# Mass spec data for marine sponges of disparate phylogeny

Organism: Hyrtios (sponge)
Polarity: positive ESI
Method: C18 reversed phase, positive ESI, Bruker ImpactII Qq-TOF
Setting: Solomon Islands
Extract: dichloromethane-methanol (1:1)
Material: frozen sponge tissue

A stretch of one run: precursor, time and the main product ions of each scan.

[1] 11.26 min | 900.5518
strong (>30%): 900.5518
weak (<5%): 468.3435 468.2811 467.2768 460.3072 456.2788 455.2763

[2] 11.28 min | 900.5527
strong (>30%): 900.5523
weak (<5%): 468.3461 467.2772 455.2763 395.2770

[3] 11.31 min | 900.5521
strong (>30%): 900.5535
weak (<5%): 472.3069 468.3454 467.2780 455.2782

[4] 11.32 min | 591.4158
strong (>30%): 440.3162
medium (5-30%): 471.3296 470.3269 441.3196
weak (<5%): 442.3228 184.0733

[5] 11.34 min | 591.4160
strong (>30%): 441.3192 440.3157
medium (5-30%): 471.3295 470.3266
weak (<5%): 442.3222 422.3057 184.0723

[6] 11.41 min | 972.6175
strong (>30%): 527.3176 526.3143
medium (5-30%): 495.2906 494.2880 450.2986
weak (<5%): 972.6186 528.3204

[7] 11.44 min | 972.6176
strong (>30%): 526.3138
medium (5-30%): 528.3205 527.3171 494.2883 450.2979
weak (<5%): 972.6162 495.2928 440.3142

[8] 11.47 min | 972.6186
strong (>30%): 527.3173 526.3141
medium (5-30%): 495.2922 494.2877 450.2975
weak (<5%): 972.6174 528.3231 486.3230 440.3167 440.2799

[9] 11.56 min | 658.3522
strong (>30%): 658.3533 608.3167 171.0587
medium (5-30%): 626.3270 609.3201 516.3242 172.0611
weak (<5%): 640.3427 627.3317 610.3196 517.3260 391.1192 390.1129 379.1194 229.0645 173.0548 157.0427

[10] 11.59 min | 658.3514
strong (>30%): 658.3520 608.3152 171.0581
medium (5-30%): 626.3261 609.3187 516.3218 172.0605
weak (<5%): 640.3431 627.3273 610.3194 517.3269 391.1175 390.1114 379.1183 229.0631 173.0551 157.0428

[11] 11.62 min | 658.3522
strong (>30%): 658.3516 608.3149 171.0581
medium (5-30%): 626.3246 609.3187 516.3208 172.0612
weak (<5%): 640.3404 627.3290 610.3170 517.3255 391.1168 390.1111 379.1189 229.0639 173.0549 157.0420

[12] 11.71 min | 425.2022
strong (>30%): 425.2023 327.1658 99.0439
medium (5-30%): 329.1626 328.1686 291.1887 220.0963 166.0861 138.0552
weak (<5%): 408.2897 270.1483 248.1462 206.1174 192.1021 191.1789 178.0851 164.0699 100.0469

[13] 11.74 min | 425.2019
strong (>30%): 425.2031 99.0440
medium (5-30%): 329.1632 328.1696 327.1659 291.1892 220.0969 100.0473
weak (<5%): 408.2901 367.2640 292.1927 248.1470 191.1796 166.0860 164.0707 138.0551

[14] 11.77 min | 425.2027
strong (>30%): 425.2028 99.0440
medium (5-30%): 329.1630 328.1693 327.1659 291.1895 220.0972 166.0858 100.0477
weak (<5%): 408.2899 367.2626 248.1456 204.1016 192.1020 191.1791 164.0707 138.0549 95.0850

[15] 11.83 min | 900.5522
strong (>30%): 900.5522
medium (5-30%): 457.3123 456.3097 444.3098
weak (<5%): 468.3087

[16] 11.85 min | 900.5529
strong (>30%): 900.5517
medium (5-30%): 457.3133 456.3109
weak (<5%): 444.3092

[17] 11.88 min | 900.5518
strong (>30%): 900.5535
medium (5-30%): 456.3117 426.3007

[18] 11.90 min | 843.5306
strong (>30%): 843.5320

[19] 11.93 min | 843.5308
strong (>30%): 843.5325

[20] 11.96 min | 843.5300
strong (>30%): 843.5306
weak (<5%): 444.3114

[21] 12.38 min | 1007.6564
strong (>30%): 505.3341 504.3313 436.2843
medium (5-30%): 538.3862 508.3024 506.3372 469.3133 468.3107 454.2949 437.2876 422.2692
weak (<5%): 554.3050 547.3253 539.3909 526.3143 455.2956 438.2916 423.2727

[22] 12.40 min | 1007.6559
strong (>30%): 504.3315
medium (5-30%): 538.3861 508.3030 505.3347 468.3105 454.2954 437.2876 436.2842 423.2722 422.2683
weak (<5%): 539.3901 526.3138 524.2767 506.3376 486.3210 469.3132 455.2985 184.0729

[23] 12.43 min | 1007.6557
strong (>30%): 505.3355 504.3321 422.2689
medium (5-30%): 506.3381 468.3114 455.2992 454.2953 436.2843 423.2724
weak (<5%): 508.3040 437.2885 284.1279

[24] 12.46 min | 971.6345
strong (>30%): 505.3357 504.3318 422.2690
medium (5-30%): 527.3179 526.3143 506.3396 494.2874 469.3141 468.3109 455.2997 454.2951 436.2845 423.2728
weak (<5%): 467.2748 424.2769 408.2895 284.1277

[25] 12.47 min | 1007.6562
strong (>30%): 504.3312 422.2682
medium (5-30%): 506.3375 505.3344 455.2982 454.2945 436.2842 423.2718
weak (<5%): 1007.6547 468.3101 424.2747 284.1276

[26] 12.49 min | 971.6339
strong (>30%): 505.3354 504.3316 422.2686
medium (5-30%): 526.3137 506.3387 469.3123 468.3100 455.2982 454.2951 436.2834 423.2719
weak (<5%): 527.3167 494.2863 470.3226 408.2902 284.1270

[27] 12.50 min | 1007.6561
strong (>30%): 505.3345 504.3314 422.2686
medium (5-30%): 506.3383 455.2983 454.2944 423.2721
weak (<5%): 1007.6554 468.3105 436.2843 424.2750 284.1273

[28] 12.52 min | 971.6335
strong (>30%): 505.3351 504.3314 422.2687
medium (5-30%): 526.3140 506.3391 488.3002 484.3065 469.3144 468.3109 455.2993 454.2948 423.2722
weak (<5%): 470.3597 470.3250 466.2914 438.2645 408.2892 284.1290

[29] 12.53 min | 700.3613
strong (>30%): 700.3632 608.3170 171.0586
medium (5-30%): 626.3287 610.3219 609.3195 516.3229 172.0616
weak (<5%): 517.3247 229.0632 216.0810 173.0551 157.0426

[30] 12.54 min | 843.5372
strong (>30%): 843.5428
weak (<5%): 468.3137 401.2671
